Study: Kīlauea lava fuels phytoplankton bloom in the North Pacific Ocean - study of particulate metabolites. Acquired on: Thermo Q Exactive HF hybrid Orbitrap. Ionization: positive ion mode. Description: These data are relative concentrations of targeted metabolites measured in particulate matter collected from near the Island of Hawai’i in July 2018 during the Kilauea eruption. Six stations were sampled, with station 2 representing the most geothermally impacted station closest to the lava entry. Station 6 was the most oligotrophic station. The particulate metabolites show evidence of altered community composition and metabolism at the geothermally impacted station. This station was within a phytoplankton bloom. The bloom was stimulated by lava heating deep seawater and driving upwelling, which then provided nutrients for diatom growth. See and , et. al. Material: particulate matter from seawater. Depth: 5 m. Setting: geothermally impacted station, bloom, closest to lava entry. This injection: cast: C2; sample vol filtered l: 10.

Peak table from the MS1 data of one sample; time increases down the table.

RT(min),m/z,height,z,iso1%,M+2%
6.82,187.0965,7.1e4,-,-,-
6.82,260.1857,6.9e4,-,-,-
6.82,197.0198,4.9e4,-,-,-
6.83,127.0755,1.4e5,-,-,-
6.83,243.1591,1.0e5,-,-,-
6.83,288.2169,8.7e4,-,-,-
6.84,111.5220,5.5e4,-,-,-
6.84,320.7359,3.8e4,-,-,-
6.84,307.1176,1.4e5,1,18,-
6.86,111.0206,5.5e5,-,-,-
6.87,406.2808,8.0e4,2,72,-
6.87,348.7490,5.6e4,2,45,-
6.87,188.5634,2.0e5,-,-,-
6.87,111.5219,4.7e4,-,-,-
6.88,141.9834,4.8e4,-,-,-
6.89,102.0917,7.3e4,-,-,-
6.89,124.0446,4.9e4,-,-,-
6.89,197.0202,4.2e4,-,-,-
6.90,470.2964,1.7e5,1,28,-
6.90,134.0902,1.4e5,-,-,-
6.91,156.9907,2.1e5,-,-,-
6.91,301.1789,6.3e4,-,-,-
6.91,135.0964,5.7e4,-,-,-
6.91,141.9834,4.3e4,-,-,-
6.91,133.0841,1.5e5,-,-,-
6.91,442.3278,9.1e4,-,-,-
6.91,412.7967,6.9e4,-,-,-
6.91,469.3388,5.0e4,-,-,-
6.92,111.0206,5.1e5,-,-,-
6.92,134.0903,1.4e5,-,-,-
6.92,300.1725,4.4e4,-,-,-
6.92,302.1853,4.0e4,-,-,-
6.92,389.2780,8.7e4,2,44,-
6.93,469.8404,4.1e4,-,-,-
6.94,155.9936,2.1e5,-,-,-
6.94,102.0274,7.1e4,-,-,-
6.95,95.0496,3.2e5,-,-,-
6.95,222.6112,5.6e4,-,-,-
6.95,111.5221,4.7e4,-,-,-
6.95,144.9942,3.9e4,-,-,-
6.95,163.0754,1.3e5,-,-,-
6.95,141.9836,3.8e4,-,-,-
6.96,261.1098,7.8e4,-,-,-
6.96,340.2596,3.9e4,-,-,-
6.97,156.9907,2.2e5,-,-,-
6.97,227.1279,1.3e5,-,-,-
6.97,102.0411,8.5e4,-,-,-
6.98,141.9836,5.1e4,-,-,-
6.99,396.8018,2.7e5,2,42,-
6.99,111.5222,5.8e4,-,-,-
6.99,338.0906,4.4e4,-,-,-
7.00,183.1394,4.3e4,-,-,-
7.00,138.1278,4.2e4,-,-,-
7.01,218.1572,9.0e4,-,-,-
7.01,183.9886,5.6e4,-,-,-
7.01,513.3250,5.2e4,-,-,-
7.01,347.1701,4.0e4,-,-,-
7.02,188.5634,1.9e5,-,-,-
7.02,364.1967,6.8e4,-,-,-
7.02,392.1705,5.7e4,-,-,-
7.03,413.2887,3.4e5,2,45,-
7.03,514.3226,2.8e5,1,23,-
7.03,192.1384,1.2e5,-,-,-
7.03,246.1701,5.0e4,-,-,-
7.03,141.9834,4.5e4,-,-,-
7.03,825.5702,3.8e4,-,-,-
7.04,94.5460,2.6e5,-,-,-
7.06,156.9907,2.2e5,-,-,-
7.07,261.1098,1.3e5,-,-,-
7.07,183.9886,6.1e4,-,-,-
7.08,163.0754,1.3e5,-,-,-
7.08,102.0275,8.6e4,-,-,-
7.08,274.9932,7.5e4,-,-,-
7.08,239.1279,9.6e4,-,-,-
7.09,111.0207,5.2e5,-,-,-
7.09,462.8230,5.4e4,2,64,-
7.09,111.5221,5.1e4,-,-,-
7.09,216.0965,9.5e4,-,-,-
7.09,377.2779,5.6e4,-,-,-
7.09,176.5538,4.9e4,-,-,-
7.09,317.0911,4.1e4,-,-,-
7.10,215.0894,1.3e5,-,-,-
7.10,246.2429,1.0e5,1,18,-
7.10,171.0345,5.1e5,-,-,-
7.10,95.0496,4.7e5,-,-,-
7.10,188.5635,3.3e5,2,13,-
7.10,456.2747,3.1e5,1,28,-
7.10,189.0597,1.2e5,-,-,-
7.10,297.2061,9.3e4,-,-,-
7.10,187.1264,5.0e4,-,-,-
7.10,180.5746,5.0e4,-,-,-
7.11,334.2595,7.2e4,-,-,-
7.11,228.2323,4.0e4,-,-,-
7.12,124.0424,1.9e5,-,-,-
7.12,209.0768,1.1e5,-,-,-
7.12,167.5484,1.1e5,2,23,-
7.12,190.0582,5.9e4,-,-,-
7.12,258.1701,4.2e4,-,-,-
7.12,95.0444,3.2e5,-,-,-
7.12,165.0678,1.9e5,-,-,-
